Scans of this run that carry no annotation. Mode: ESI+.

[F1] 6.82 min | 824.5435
m/z | Relative
:-: | :-:
255.2326 | 0.08
256.2361 | 0.06
257.2395 | 0.02
595.3314 | 0.02
820.5948 | 0.06
821.5940 | 0.03
824.5438 | 1.00

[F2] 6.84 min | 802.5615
m/z | Relative
:-: | :-:
89.0596 | 0.06
133.0869 | 0.08
177.1132 | 0.04
255.2329 | 1.00
256.2362 | 0.15
257.2384 | 0.02
387.3128 | 0.03
802.5618 | 0.07

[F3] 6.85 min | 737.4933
m/z | Relative
:-: | :-:
735.4871 | 1.00
737.4940 | 0.10

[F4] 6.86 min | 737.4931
m/z | Relative
:-: | :-:
735.4866 | 1.00
737.4932 | 0.10

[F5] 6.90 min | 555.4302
m/z | Relative
:-: | :-:
89.0596 | 0.03
133.0865 | 0.03
255.2331 | 1.00
256.2364 | 0.17
537.4001 | 0.13
538.4046 | 0.04
555.4299 | 0.06

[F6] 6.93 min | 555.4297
m/z | Relative
:-: | :-:
89.0599 | 0.03
133.0867 | 0.03
255.2328 | 1.00
256.2361 | 0.17
537.3998 | 0.16
538.4033 | 0.05
555.4301 | 0.07

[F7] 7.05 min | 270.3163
m/z | Relative
:-: | :-:
89.0546 | 0.08
97.1016 | 0.10
109.1050 | 0.15
160.8717 | 0.15
213.0861 | 0.07
229.2176 | 0.08
251.9146 | 0.05
270.3184 | 1.00

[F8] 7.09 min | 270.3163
m/z | Relative
:-: | :-:
85.1011 | 0.06
127.1180 | 0.06
219.2111 | 0.05
228.2709 | 0.07
236.1977 | 0.08
253.2163 | 0.08
267.9256 | 0.04
270.3178 | 1.00

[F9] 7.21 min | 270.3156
m/z | Relative
:-: | :-:
81.0716 | 0.06
85.1012 | 0.08
136.0403 | 0.05
213.1696 | 0.05
228.2400 | 0.07
270.3178 | 1.00

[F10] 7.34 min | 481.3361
m/z | Relative
:-: | :-:
89.0599 | 0.18
133.0853 | 0.16
134.0902 | 0.03
155.0987 | 0.04
177.1120 | 0.18
199.1276 | 0.03
221.1393 | 0.04
239.2371 | 0.04
283.2642 | 1.00
284.2672 | 0.18
479.3340 | 0.06

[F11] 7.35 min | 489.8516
m/z | Relative
:-: | :-:
89.0599 | 0.14
95.0863 | 0.02
133.0875 | 0.05
171.1398 | 0.04
177.1133 | 0.11
188.1103 | 0.02
210.1178 | 0.02
221.1441 | 0.06
239.2376 | 0.06
283.2634 | 1.00
284.2672 | 0.21
285.2636 | 0.02
488.2957 | 0.05

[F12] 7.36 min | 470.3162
m/z | Relative
:-: | :-:
85.1015 | 0.04
89.0603 | 0.09
97.1029 | 0.02
109.1014 | 0.03
133.0872 | 0.06
166.0900 | 0.02
177.1124 | 0.05
239.2362 | 0.08
283.2640 | 1.00
284.2707 | 0.27
307.2643 | 0.02
470.3139 | 0.07

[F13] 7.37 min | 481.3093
m/z | Relative
:-: | :-:
87.0438 | 0.02
89.0599 | 0.16
95.0857 | 0.03
133.0857 | 0.15
166.0928 | 0.02
177.1131 | 0.06
239.2369 | 0.03
283.2641 | 1.00
284.2677 | 0.17
470.3209 | 0.02
479.3349 | 0.02
481.3079 | 0.56

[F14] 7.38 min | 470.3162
m/z | Relative
:-: | :-:
81.0710 | 0.03
85.0999 | 0.03
89.0589 | 0.12
95.0875 | 0.04
109.1027 | 0.04
133.0850 | 0.10
144.0774 | 0.04
166.0899 | 0.03
177.1168 | 0.05
199.1285 | 0.03
239.2374 | 0.09
283.2630 | 1.00
284.2687 | 0.22
285.2660 | 0.03

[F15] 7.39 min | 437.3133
m/z | Relative
:-: | :-:
85.1003 | 0.05
89.0589 | 0.22
95.0855 | 0.05
98.9844 | 0.09
109.0979 | 0.04
133.0853 | 0.28
175.1014 | 0.04
177.1117 | 0.14
221.1393 | 0.06
239.2371 | 0.12
265.1645 | 0.04
283.2632 | 1.00
284.2673 | 0.19
435.3015 | 0.04

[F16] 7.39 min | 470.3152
m/z | Relative
:-: | :-:
81.0691 | 0.03
89.0608 | 0.09
95.0861 | 0.04
123.1157 | 0.04
133.0858 | 0.10
165.1691 | 0.03
177.1142 | 0.04
221.2322 | 0.02
239.2374 | 0.05
283.2643 | 1.00
284.2673 | 0.10
322.3138 | 0.03
333.1931 | 0.03
470.3128 | 0.04

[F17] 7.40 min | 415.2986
m/z | Relative
:-: | :-:
81.0715 | 0.03
83.0861 | 0.04
89.0601 | 0.16
109.1007 | 0.03
123.1163 | 0.04
131.0747 | 0.03
133.0892 | 0.17
177.1129 | 0.09
235.2406 | 0.04
239.2397 | 0.06
283.2641 | 1.00
284.2688 | 0.14
309.1974 | 0.03
355.2809 | 0.03

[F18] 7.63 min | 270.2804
m/z | Relative
:-: | :-:
85.1069 | 0.03
86.0961 | 0.01
263.3013 | 0.04
270.2815 | 1.00

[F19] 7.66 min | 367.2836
m/z | Relative
:-: | :-:
83.0883 | 0.08
97.1014 | 0.15
109.1036 | 0.14
145.0496 | 0.09
168.1738 | 0.07
180.1806 | 0.08
202.1678 | 0.07
227.1709 | 0.08
228.2069 | 0.14
230.0698 | 0.07
289.2721 | 0.09
305.2667 | 0.07
349.3160 | 0.09
367.2841 | 1.00

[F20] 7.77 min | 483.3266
m/z | Relative
:-: | :-:
481.3488 | 1.00
483.3289 | 0.13

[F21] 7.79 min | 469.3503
m/z | Relative
:-: | :-:
81.0709 | 0.13
98.1052 | 0.10
139.0793 | 0.09
155.0090 | 0.11
160.0923 | 0.11
193.1895 | 0.11
219.2049 | 0.10
256.2410 | 0.10
269.1063 | 0.13
289.9717 | 0.14
349.2937 | 0.17
350.3210 | 0.11
467.3276 | 0.33
469.3520 | 1.00

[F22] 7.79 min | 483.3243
m/z | Relative
:-: | :-:
137.1350 | 0.02
177.1110 | 0.02
190.1454 | 0.02
353.4215 | 0.02
481.3508 | 1.00
483.3260 | 0.14

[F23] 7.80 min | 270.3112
m/z | Relative
:-: | :-:
85.1041 | 1.00
144.0702 | 0.49
159.1290 | 0.69
229.1296 | 0.49
251.2406 | 0.44

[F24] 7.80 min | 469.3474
m/z | Relative
:-: | :-:
81.0736 | 0.53
83.0848 | 0.98
95.0851 | 0.75
98.9812 | 0.57
135.1143 | 0.53
165.1362 | 0.58
221.1406 | 0.50
267.2700 | 0.70
289.2898 | 0.70
292.2721 | 0.52
351.1996 | 0.53
466.3156 | 0.53
466.8231 | 0.62
467.3520 | 1.00

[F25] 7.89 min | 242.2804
m/z | Relative
:-: | :-:
85.0966 | 0.07
242.2834 | 1.00

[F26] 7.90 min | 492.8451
m/z | Relative
:-: | :-:
89.0600 | 0.23
97.1021 | 0.02
133.0856 | 0.20
171.1391 | 0.05
177.1139 | 0.08
199.1704 | 0.04
221.1399 | 0.02
227.1983 | 0.03
297.2814 | 0.05
311.2951 | 1.00
312.2981 | 0.23

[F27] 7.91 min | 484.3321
m/z | Relative
:-: | :-:
81.0682 | 0.04
89.0600 | 0.07
109.1002 | 0.04
133.0855 | 0.15
166.0887 | 0.04
177.1124 | 0.07
188.1047 | 0.04
227.2027 | 0.03
232.1277 | 0.03
267.2644 | 0.04
311.2953 | 1.00
312.2981 | 0.26
481.3335 | 0.02
482.3545 | 0.03

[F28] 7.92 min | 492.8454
m/z | Relative
:-: | :-:
89.0593 | 0.17
133.0853 | 0.18
134.0880 | 0.02
171.1371 | 0.03
175.0974 | 0.02
177.1134 | 0.06
221.1386 | 0.02
267.2703 | 0.02
311.2950 | 1.00
312.2984 | 0.19
484.3336 | 0.02

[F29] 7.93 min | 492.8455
m/z | Relative
:-: | :-:
89.0595 | 0.17
133.0851 | 0.11
155.1005 | 0.03
168.1038 | 0.02
177.1125 | 0.05
221.1371 | 0.03
227.1981 | 0.04
267.2676 | 0.03
283.2587 | 0.02
297.2778 | 0.03
311.2962 | 1.00
312.2957 | 0.15
313.3078 | 0.02
351.1995 | 0.02

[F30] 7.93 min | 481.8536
m/z | Relative
:-: | :-:
89.0602 | 0.17
133.0848 | 0.14
144.0765 | 0.05
177.1134 | 0.05
221.1447 | 0.03
265.1672 | 0.04
267.2694 | 0.06
311.2946 | 1.00
312.2986 | 0.18
313.3107 | 0.04
351.2028 | 0.03
377.2199 | 0.03
463.4013 | 0.17
464.3991 | 0.04

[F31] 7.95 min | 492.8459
m/z | Relative
:-: | :-:
81.0675 | 0.03
85.1036 | 0.02
89.0593 | 0.10
95.0867 | 0.03
133.0854 | 0.19
177.1137 | 0.08
199.1670 | 0.04
221.1347 | 0.04
265.1667 | 0.03
297.2813 | 0.05
311.2954 | 1.00
312.2993 | 0.09
333.1824 | 0.02
484.3315 | 0.02

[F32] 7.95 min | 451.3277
m/z | Relative
:-: | :-:
89.0598 | 0.25
131.0699 | 0.03
133.0868 | 0.27
155.1019 | 0.03
174.0754 | 0.02
177.1126 | 0.17
183.1738 | 0.03
227.2017 | 0.06
265.1656 | 0.02
267.2670 | 0.03
309.1990 | 0.02
311.2962 | 1.00
312.2989 | 0.13
448.7906 | 0.04

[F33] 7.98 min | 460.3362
m/z | Relative
:-: | :-:
89.0590 | 0.23
111.1244 | 0.06
133.0890 | 0.15
177.1111 | 0.08
188.1075 | 0.05
206.9800 | 0.05
283.2623 | 1.00
284.2638 | 0.19
309.2718 | 0.08
310.8904 | 0.05
311.2954 | 0.55
312.2964 | 0.09
313.3043 | 0.06
457.2887 | 0.08

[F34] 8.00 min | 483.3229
m/z | Relative
:-: | :-:
89.0618 | 0.55
95.0881 | 0.24
115.1157 | 0.27
121.0658 | 0.24
227.1257 | 0.27
250.2162 | 0.31
284.9290 | 0.40
301.2020 | 0.25
311.2956 | 1.00
431.7614 | 0.25
443.3552 | 0.32
463.4338 | 0.38
480.2774 | 0.27
481.8063 | 0.27

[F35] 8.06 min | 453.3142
m/z | Relative
:-: | :-:
98.1324 | 0.10
105.0709 | 0.06
133.0997 | 0.05
145.1036 | 0.07
181.1216 | 0.06
265.1661 | 0.07
267.1727 | 0.05
269.2161 | 0.06
289.0562 | 0.06
311.2672 | 0.04
311.2972 | 0.28
315.0840 | 0.04
433.3503 | 0.07
453.3176 | 1.00

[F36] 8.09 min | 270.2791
m/z | Relative
:-: | :-:
135.8822 | 0.07
270.2786 | 1.00

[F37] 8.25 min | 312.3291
m/z | Relative
:-: | :-:
81.0691 | 0.03
83.0852 | 0.03
85.1029 | 0.04
109.1013 | 0.04
111.1184 | 0.04
122.1061 | 0.04
187.0457 | 0.03
188.1561 | 0.03
199.0950 | 0.04
251.0815 | 0.05
295.2838 | 0.03
304.0443 | 0.05
310.3109 | 0.03
312.3270 | 1.00

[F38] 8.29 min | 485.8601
m/z | Relative
:-: | :-:
81.0698 | 0.03
95.0879 | 0.02
133.0944 | 0.03
137.1430 | 0.02
144.0770 | 0.03
159.1285 | 0.03
210.1175 | 0.03
227.2107 | 0.04
351.1960 | 0.04
378.7982 | 0.03
478.3549 | 0.02
483.2263 | 0.02
483.3657 | 1.00
484.2908 | 0.03

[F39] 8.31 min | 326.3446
m/z | Relative
:-: | :-:
88.0845 | 0.11
145.1060 | 0.08
179.1394 | 0.06
186.1904 | 0.07
187.1478 | 0.08
247.2444 | 0.07
256.8972 | 0.08
284.2956 | 0.07
285.2936 | 0.05
286.2958 | 0.09
320.8608 | 0.04
322.3354 | 0.08
324.3227 | 0.11
326.3437 | 1.00

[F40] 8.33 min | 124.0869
m/z | Relative
:-: | :-:
123.0948 | 0.16
123.1147 | 0.04
124.0421 | 0.11
124.0864 | 1.00

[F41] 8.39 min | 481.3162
m/z | Relative
:-: | :-:
81.0711 | 0.90
85.1020 | 0.55
97.0663 | 0.74
171.0254 | 0.57
171.1431 | 0.86
175.1934 | 0.69
199.1741 | 0.71
203.1321 | 0.69
227.2082 | 1.00
271.2484 | 0.76
375.3354 | 0.98
399.2747 | 0.74
479.3420 | 0.62
479.5517 | 0.93

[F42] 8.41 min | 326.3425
m/z | Relative
:-: | :-:
152.1466 | 0.04
175.1459 | 0.04
185.1375 | 0.03
193.1518 | 0.03
209.1202 | 0.03
211.0977 | 0.03
229.1945 | 0.05
282.3206 | 0.03
284.2969 | 0.63
285.2941 | 0.14
288.2393 | 0.03
308.2739 | 0.03
324.3244 | 0.05
326.3450 | 1.00

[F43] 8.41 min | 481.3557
m/z | Relative
:-: | :-:
87.0376 | 0.11
110.1082 | 0.09
117.0933 | 0.10
201.1681 | 0.09
209.1081 | 0.11
235.2021 | 0.10
242.2857 | 0.08
269.1269 | 0.08
311.2980 | 0.22
312.2962 | 0.18
340.3215 | 0.09
450.4853 | 0.10
476.5182 | 0.09
481.3512 | 1.00

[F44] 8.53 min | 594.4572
m/z | Relative
:-: | :-:
89.0609 | 0.07
227.2005 | 0.10
228.2046 | 0.03
310.3189 | 0.04
311.2567 | 0.05
311.2951 | 1.00
312.2989 | 0.28
313.3028 | 0.04
327.3400 | 0.07
339.3232 | 0.22
355.3260 | 0.03
405.3712 | 0.04
580.4840 | 0.04
594.4609 | 0.26

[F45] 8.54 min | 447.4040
m/z | Relative
:-: | :-:
85.1019 | 0.37
89.0610 | 0.47
97.0999 | 0.16
107.0719 | 0.18
133.0848 | 0.43
177.1082 | 0.15
180.1083 | 0.10
195.1231 | 0.66
254.2891 | 0.13
311.2977 | 0.47
312.2916 | 0.12
427.3651 | 0.12
445.2541 | 0.13
447.4071 | 1.00

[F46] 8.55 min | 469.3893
m/z | Relative
:-: | :-:
97.0936 | 0.01
169.1543 | 0.01
194.1711 | 0.01
227.1961 | 0.02
239.1474 | 0.02
366.3771 | 0.01
388.7539 | 0.01
414.3149 | 0.01
449.2735 | 0.01
449.4106 | 0.01
450.4403 | 0.02
451.3616 | 0.01
467.3373 | 0.12
469.3873 | 1.00

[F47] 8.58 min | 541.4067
m/z | Relative
:-: | :-:
81.0747 | 0.02
87.0429 | 0.08
185.0904 | 0.03
199.1331 | 0.08
203.1269 | 0.03
283.2662 | 0.06
284.2626 | 0.03
300.2921 | 0.03
419.3806 | 0.03
497.2906 | 0.03
538.2854 | 0.03
538.8661 | 0.03
539.3994 | 0.03
541.4089 | 1.00

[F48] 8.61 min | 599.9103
m/z | Relative
:-: | :-:
81.0693 | 0.04
87.0450 | 0.09
89.0605 | 0.05
133.0870 | 0.03
199.1683 | 0.05
200.1265 | 0.04
227.2009 | 1.00
228.2030 | 0.22
255.2347 | 0.05
309.2904 | 0.04
324.2529 | 0.04
345.3515 | 0.04
385.2152 | 0.03
596.4050 | 0.04

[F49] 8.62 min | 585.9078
m/z | Relative
:-: | :-:
89.0616 | 0.03
123.1155 | 0.04
171.1414 | 0.05
183.1728 | 0.05
199.1337 | 0.11
199.1695 | 0.04
227.2016 | 1.00
228.2050 | 0.25
255.2327 | 0.08
283.2659 | 0.03
309.2804 | 0.07
582.8973 | 0.11
583.4208 | 0.11
585.9117 | 0.16

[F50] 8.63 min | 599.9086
m/z | Relative
:-: | :-:
87.0412 | 0.06
89.0597 | 0.06
95.0863 | 0.04
97.1087 | 0.03
125.0969 | 0.04
227.2023 | 1.00
228.2036 | 0.19
255.2326 | 0.08
279.1721 | 0.03
333.1845 | 0.03
339.3304 | 0.05
360.2863 | 0.03
596.4144 | 0.04
597.4308 | 0.04

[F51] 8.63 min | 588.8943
m/z | Relative
:-: | :-:
89.0586 | 0.04
175.1295 | 0.03
177.1134 | 0.05
199.1339 | 0.04
199.1731 | 0.03
227.2012 | 1.00
228.2062 | 0.13
311.2987 | 0.05
339.3216 | 0.05
585.4427 | 0.04
585.9053 | 0.07
586.0551 | 0.05
586.4013 | 0.09
588.8882 | 0.28

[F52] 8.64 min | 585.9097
m/z | Relative
:-: | :-:
109.1028 | 0.04
199.1349 | 0.03
199.1701 | 0.03
227.2020 | 1.00
228.2038 | 0.22
255.2338 | 0.05
283.2608 | 0.04
309.2805 | 0.04
310.2865 | 0.03
345.3531 | 0.04
466.4028 | 0.03
558.0109 | 0.04
583.4243 | 0.07
585.9106 | 0.22

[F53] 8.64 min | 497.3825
m/z | Relative
:-: | :-:
98.9822 | 0.03
101.0584 | 0.04
125.1301 | 0.03
145.0816 | 0.03
217.2006 | 0.04
256.2510 | 0.04
267.1779 | 0.03
283.2671 | 0.03
360.3659 | 0.03
362.3961 | 0.03
453.3255 | 0.04
494.5644 | 0.11
495.5805 | 0.09
497.3801 | 1.00

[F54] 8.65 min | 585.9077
m/z | Relative
:-: | :-:
85.1016 | 0.04
95.0850 | 0.04
171.1391 | 0.02
175.1421 | 0.03
183.1777 | 0.04
199.1696 | 0.07
227.2010 | 1.00
228.2006 | 0.13
255.2320 | 0.04
323.2146 | 0.03
525.4151 | 0.03
583.4249 | 0.08
583.9392 | 0.05
585.9102 | 0.30

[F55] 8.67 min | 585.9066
m/z | Relative
:-: | :-:
81.0692 | 0.05
109.1017 | 0.04
117.0929 | 0.06
183.1754 | 0.04
199.1364 | 0.05
199.1693 | 0.08
227.2014 | 1.00
228.2027 | 0.19
255.2312 | 0.08
283.2650 | 0.06
301.2017 | 0.06
583.4315 | 0.11
583.9368 | 0.08
585.9121 | 0.25

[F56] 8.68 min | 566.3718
m/z | Relative
:-: | :-:
183.1779 | 0.05
227.2016 | 0.63
228.2034 | 0.13
255.2246 | 0.03
300.3005 | 0.03
301.1972 | 0.08
310.3054 | 0.05
311.2967 | 0.04
464.3299 | 0.03
563.3749 | 0.04
563.8873 | 0.07
564.3444 | 0.05
564.3902 | 0.14
566.3712 | 1.00

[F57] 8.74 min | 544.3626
m/z | Relative
:-: | :-:
86.0611 | 0.09
87.0454 | 0.10
175.1260 | 0.14
183.1733 | 0.14
185.1135 | 0.09
227.2022 | 0.43
283.2556 | 0.24
284.2820 | 0.09
302.1926 | 0.09
541.5429 | 0.11
542.3674 | 0.17
542.4037 | 0.20
542.8491 | 0.09
544.3667 | 1.00

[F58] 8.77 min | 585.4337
m/z | Relative
:-: | :-:
86.0613 | 0.17
115.1090 | 0.17
117.0910 | 0.15
144.1032 | 0.08
173.1558 | 0.07
175.1388 | 0.09
177.1334 | 0.06
207.1028 | 0.06
233.1749 | 0.23
283.2582 | 0.09
475.9577 | 0.08
493.2620 | 0.08
583.4213 | 0.24
585.4302 | 1.00

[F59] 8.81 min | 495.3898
m/z | Relative
:-: | :-:
85.0639 | 0.04
87.0462 | 0.04
98.9841 | 1.00
116.9950 | 0.07
122.9835 | 0.04
138.0513 | 0.04
187.0344 | 0.04
267.1733 | 0.20
331.1989 | 0.05
367.2573 | 0.03
435.3579 | 0.21
457.3423 | 0.05
478.4305 | 0.04
493.5593 | 0.07

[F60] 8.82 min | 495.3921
m/z | Relative
:-: | :-:
87.0447 | 0.07
98.9841 | 1.00
116.9935 | 0.04
187.0470 | 0.04
267.1710 | 0.22
283.1714 | 0.07
314.9829 | 0.05
335.3300 | 0.04
435.3605 | 0.19
437.3746 | 0.07
457.3502 | 0.05
475.4498 | 0.04
493.2457 | 0.04
493.3646 | 0.04

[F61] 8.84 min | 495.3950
m/z | Relative
:-: | :-:
86.1012 | 0.03
98.9850 | 1.00
116.9941 | 0.04
137.1335 | 0.03
151.0985 | 0.03
155.0107 | 0.06
243.2176 | 0.03
256.2314 | 0.03
267.1694 | 0.06
277.2586 | 0.03
435.3602 | 0.23
447.4077 | 0.03
453.3300 | 0.03
457.3443 | 0.10

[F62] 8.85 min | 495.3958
m/z | Relative
:-: | :-:
80.9723 | 0.05
98.9832 | 1.00
116.9961 | 0.11
228.2070 | 0.04
267.1749 | 0.12
375.3579 | 0.04
433.2568 | 0.05
435.3623 | 0.28
436.3293 | 0.04
436.3693 | 0.11
437.2716 | 0.05
457.3366 | 0.12
476.4245 | 0.05
493.2341 | 0.10

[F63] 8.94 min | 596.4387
m/z | Relative
:-: | :-:
86.0603 | 0.29
99.0789 | 0.18
117.0897 | 1.00
175.1321 | 0.64
227.1666 | 0.20
227.2010 | 0.39
233.1746 | 0.24
244.8274 | 0.16
255.2322 | 0.23
291.2212 | 0.16
309.3208 | 0.17
310.3096 | 0.16
311.2942 | 0.25
593.5931 | 0.16

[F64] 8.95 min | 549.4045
m/z | Relative
:-: | :-:
108.0872 | 0.20
117.0907 | 1.00
134.0919 | 0.13
146.1151 | 0.18
175.1325 | 0.46
211.1476 | 0.14
215.1575 | 0.11
233.1730 | 0.30
291.2195 | 0.25
292.2159 | 0.13
311.2975 | 0.18
547.2986 | 0.27
547.3448 | 0.24
549.4023 | 0.18

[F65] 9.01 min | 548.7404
m/z | Relative
:-: | :-:
77.0632 | 0.12
108.0856 | 0.20
117.0920 | 1.00
118.0933 | 0.19
146.1072 | 0.30
175.1321 | 0.79
196.1164 | 0.12
204.1553 | 0.18
227.2009 | 0.23
229.2228 | 0.12
233.1757 | 0.46
291.2109 | 0.13
311.2951 | 0.16
546.3660 | 0.16

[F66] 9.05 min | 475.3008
m/z | Relative
:-: | :-:
98.9839 | 1.00
116.9936 | 0.05
251.0455 | 0.08
267.1742 | 0.15
268.1743 | 0.05
307.1137 | 0.08
308.1131 | 0.04
363.1723 | 0.15
364.1729 | 0.04
419.2317 | 0.11
435.3573 | 0.21
436.3691 | 0.06
472.3395 | 0.03
475.2952 | 0.05

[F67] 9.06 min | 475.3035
m/z | Relative
:-: | :-:
98.9842 | 1.00
116.9936 | 0.06
251.0454 | 0.05
267.1736 | 0.19
268.1675 | 0.05
363.1711 | 0.06
364.1846 | 0.04
419.2310 | 0.05
420.2383 | 0.04
435.3589 | 0.23
436.3670 | 0.04
473.2686 | 0.03
473.3052 | 0.03
475.2967 | 0.06

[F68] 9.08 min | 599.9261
m/z | Relative
:-: | :-:
87.0438 | 0.11
177.1133 | 0.08
213.1481 | 0.07
227.2007 | 0.85
228.2056 | 0.19
233.1707 | 0.08
255.2332 | 1.00
256.2342 | 0.08
283.2617 | 0.09
390.2637 | 0.06
582.4373 | 0.07
597.4474 | 0.29
597.9551 | 0.12
599.9239 | 0.76

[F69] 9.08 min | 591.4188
m/z | Relative
:-: | :-:
85.1010 | 0.29
115.1134 | 0.16
166.1351 | 0.15
176.0764 | 0.15
227.2016 | 0.98
228.2067 | 0.17
229.2002 | 0.16
255.2337 | 1.00
256.2307 | 0.19
271.2293 | 0.13
310.3063 | 0.22
311.2951 | 0.15
588.5452 | 0.33
589.3589 | 0.19

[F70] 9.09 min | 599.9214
m/z | Relative
:-: | :-:
87.0478 | 0.08
117.0917 | 0.10
145.0955 | 0.06
185.1370 | 0.08
199.1711 | 0.06
227.2016 | 0.99
228.2051 | 0.31
255.2331 | 1.00
256.2361 | 0.22
289.1673 | 0.06
311.3098 | 0.07
555.4288 | 0.07
597.4401 | 0.25
599.9233 | 0.44

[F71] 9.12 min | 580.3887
m/z | Relative
:-: | :-:
117.0899 | 0.14
184.1868 | 0.07
186.1243 | 0.08
228.2031 | 0.13
255.2310 | 0.31
283.2775 | 0.06
300.3042 | 0.06
310.3143 | 0.07
323.3047 | 0.06
576.5327 | 0.05
577.9257 | 0.07
578.3958 | 0.07
578.4428 | 0.06
580.3885 | 1.00

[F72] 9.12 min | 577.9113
m/z | Relative
:-: | :-:
81.0310 | 0.19
83.0746 | 0.11
108.0820 | 0.11
117.0899 | 0.20
175.1340 | 0.51
186.1281 | 0.12
227.2031 | 1.00
233.1772 | 0.22
255.2310 | 0.72
282.2792 | 0.12
310.3131 | 0.15
575.3812 | 0.53
576.3881 | 0.24
577.9166 | 0.16

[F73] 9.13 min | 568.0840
m/z | Relative
:-: | :-:
117.0937 | 0.11
175.1331 | 0.14
255.2338 | 0.08
281.2956 | 0.08
282.2803 | 1.00
283.2804 | 0.19
299.3034 | 0.21
309.3284 | 0.08
310.3106 | 0.69
311.3145 | 0.26
327.3354 | 0.19
328.3419 | 0.07
565.5670 | 0.55
566.5732 | 0.40

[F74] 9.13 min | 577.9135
m/z | Relative
:-: | :-:
81.0299 | 0.20
101.0958 | 0.20
117.0915 | 0.69
118.0923 | 0.26
155.0645 | 0.20
175.1301 | 0.63
186.1269 | 0.94
199.1727 | 0.35
227.2046 | 0.95
228.2097 | 0.45
255.2316 | 1.00
559.4717 | 0.23
575.3900 | 0.48
576.3719 | 0.21

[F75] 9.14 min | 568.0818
m/z | Relative
:-: | :-:
117.0900 | 0.19
137.1072 | 0.05
175.1329 | 0.15
227.2023 | 0.12
281.2983 | 0.17
282.2794 | 1.00
283.2832 | 0.22
299.3092 | 0.18
309.3277 | 0.14
310.3111 | 0.77
311.3124 | 0.30
327.3398 | 0.20
565.5645 | 0.63
566.5690 | 0.42

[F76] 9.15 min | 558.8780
m/z | Relative
:-: | :-:
117.0904 | 0.13
124.0876 | 0.62
188.0344 | 0.13
227.2034 | 0.71
255.2344 | 0.52
256.2336 | 0.28
283.2733 | 0.16
313.2664 | 0.13
537.4817 | 0.17
543.5677 | 0.15
555.9144 | 0.15
556.4080 | 0.30
557.3414 | 0.23
558.8701 | 1.00

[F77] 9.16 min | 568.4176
m/z | Relative
:-: | :-:
117.0912 | 0.27
175.1373 | 0.10
233.1734 | 0.10
282.2785 | 0.84
283.2831 | 0.23
291.2131 | 0.09
299.3049 | 0.25
309.3257 | 0.11
310.3124 | 0.60
311.3167 | 0.19
312.3182 | 0.09
327.3387 | 0.20
565.5645 | 1.00
566.5686 | 0.40

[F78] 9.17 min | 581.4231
m/z | Relative
:-: | :-:
117.0901 | 0.41
166.0593 | 0.45
215.1407 | 0.93
227.2015 | 0.39
233.1739 | 0.44
255.2313 | 0.53
283.2698 | 0.85
296.2617 | 0.45
304.7733 | 0.41
311.2979 | 0.52
312.3056 | 0.56
329.3094 | 0.39
367.3623 | 1.00
561.4710 | 0.56

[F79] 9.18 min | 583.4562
m/z | Relative
:-: | :-:
108.0881 | 0.10
117.0929 | 0.15
175.1368 | 0.10
186.1236 | 0.09
214.1396 | 0.08
244.1651 | 0.08
273.1898 | 0.10
311.2975 | 0.10
328.3572 | 0.08
487.3257 | 0.07
558.0029 | 0.09
580.8909 | 0.11
581.4402 | 0.12
583.4523 | 1.00

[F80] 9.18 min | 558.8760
m/z | Relative
:-: | :-:
125.0876 | 0.32
126.0727 | 0.37
174.0046 | 0.38
227.2012 | 1.00
255.2317 | 0.74
299.2576 | 0.51
319.2324 | 0.47
329.2415 | 0.32
367.3363 | 0.47
367.3690 | 0.81
393.2907 | 0.32
530.9329 | 0.38
556.3859 | 0.70
556.5182 | 0.53

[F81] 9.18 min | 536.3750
m/z | Relative
:-: | :-:
184.9339 | 0.11
198.9115 | 0.50
199.1609 | 0.12
199.9065 | 0.13
227.2027 | 0.26
255.2362 | 0.37
282.2800 | 1.00
283.2904 | 0.11
299.3090 | 0.15
351.2797 | 0.12
367.3659 | 0.18
420.2531 | 0.13
533.3749 | 0.12
536.3795 | 0.14

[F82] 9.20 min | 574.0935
m/z | Relative
:-: | :-:
115.0729 | 0.07
117.0920 | 0.28
175.1315 | 0.19
199.1669 | 0.09
204.1577 | 0.09
215.1459 | 0.08
227.2010 | 1.00
228.2045 | 0.07
233.1727 | 0.13
282.2768 | 0.07
367.3571 | 0.17
389.2512 | 0.08
571.4184 | 0.08
572.0444 | 0.10

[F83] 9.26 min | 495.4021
m/z | Relative
:-: | :-:
87.0441 | 0.03
98.9497 | 0.03
98.9844 | 1.00
116.9951 | 0.03
149.0979 | 0.02
175.0627 | 0.03
187.0310 | 0.02
267.1713 | 0.16
435.3643 | 0.25
436.3624 | 0.09
438.3902 | 0.02
457.3367 | 0.07
458.3427 | 0.02
493.3225 | 0.02

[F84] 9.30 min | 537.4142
m/z | Relative
:-: | :-:
87.0422 | 0.06
133.0878 | 0.04
182.9084 | 0.04
198.9113 | 0.09
199.1672 | 0.05
267.1727 | 0.05
282.2795 | 0.27
283.2824 | 0.08
284.3321 | 0.05
299.3056 | 0.06
300.3002 | 0.05
372.1797 | 0.05
397.2908 | 0.04
537.4120 | 1.00

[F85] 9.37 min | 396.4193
m/z | Relative
:-: | :-:
115.0752 | 0.03
200.2028 | 0.06
256.2741 | 0.04
284.2964 | 0.03
379.3172 | 0.03
396.4226 | 1.00

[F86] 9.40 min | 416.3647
m/z | Relative
:-: | :-:
95.0849 | 0.10
128.1509 | 0.08
148.1172 | 0.08
150.9839 | 0.09
151.0747 | 1.00
152.0797 | 0.34
175.0785 | 0.12
191.1066 | 0.09
193.1222 | 0.09
205.1229 | 0.11
219.1400 | 0.11
300.7164 | 0.09
414.2823 | 0.07
416.3659 | 0.97

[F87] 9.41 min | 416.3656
m/z | Relative
:-: | :-:
121.0645 | 0.05
122.0746 | 0.06
125.1289 | 0.05
150.0643 | 0.08
151.0765 | 0.81
152.0797 | 0.12
164.0824 | 0.06
176.0839 | 0.06
177.0912 | 0.08
191.1050 | 0.20
205.1246 | 0.22
311.2938 | 0.08
357.2921 | 0.06
416.3648 | 1.00

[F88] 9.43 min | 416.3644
m/z | Relative
:-: | :-:
91.0378 | 0.02
125.1156 | 0.02
149.0961 | 0.04
150.0688 | 0.04
151.0751 | 0.61
152.0806 | 0.07
173.0945 | 0.03
176.0836 | 0.03
177.0905 | 0.08
178.0989 | 0.08
191.1063 | 0.13
205.1219 | 0.03
233.2359 | 0.03
416.3666 | 1.00

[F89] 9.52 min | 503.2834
m/z | Relative
:-: | :-:
81.0677 | 0.09
163.1496 | 0.13
250.1797 | 0.06
311.3059 | 0.09
359.1935 | 0.05
457.2885 | 0.13
458.2704 | 0.08
471.4606 | 0.08
497.9285 | 0.06
501.3360 | 0.24
503.2884 | 1.00

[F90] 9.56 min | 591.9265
m/z | Relative
:-: | :-:
87.8936 | 0.31
227.2007 | 0.49
253.1884 | 0.26
255.2335 | 0.73
283.2690 | 1.00
310.3149 | 0.28
500.3175 | 0.28
510.8619 | 0.28
588.4000 | 0.38
588.5668 | 0.25
589.3201 | 0.34
589.3699 | 0.52
589.4332 | 0.32
589.9409 | 0.25

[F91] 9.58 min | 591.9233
m/z | Relative
:-: | :-:
198.9070 | 0.27
227.1989 | 1.00
228.1998 | 0.42
255.2301 | 0.78
283.2630 | 0.36
284.2676 | 0.50
310.3136 | 0.44
311.3014 | 0.39
478.3289 | 0.35
530.4388 | 0.26
589.3569 | 0.64
590.1983 | 0.29
590.3453 | 0.28
591.9221 | 0.92

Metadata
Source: Homo sapiens
MS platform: maXis
Preparation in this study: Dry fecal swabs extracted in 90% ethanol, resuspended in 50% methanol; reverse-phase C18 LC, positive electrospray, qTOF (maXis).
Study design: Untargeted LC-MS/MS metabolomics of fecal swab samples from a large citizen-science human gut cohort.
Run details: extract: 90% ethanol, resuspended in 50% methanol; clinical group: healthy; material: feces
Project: AmericanGut3K dataset
Keywords: Fecal
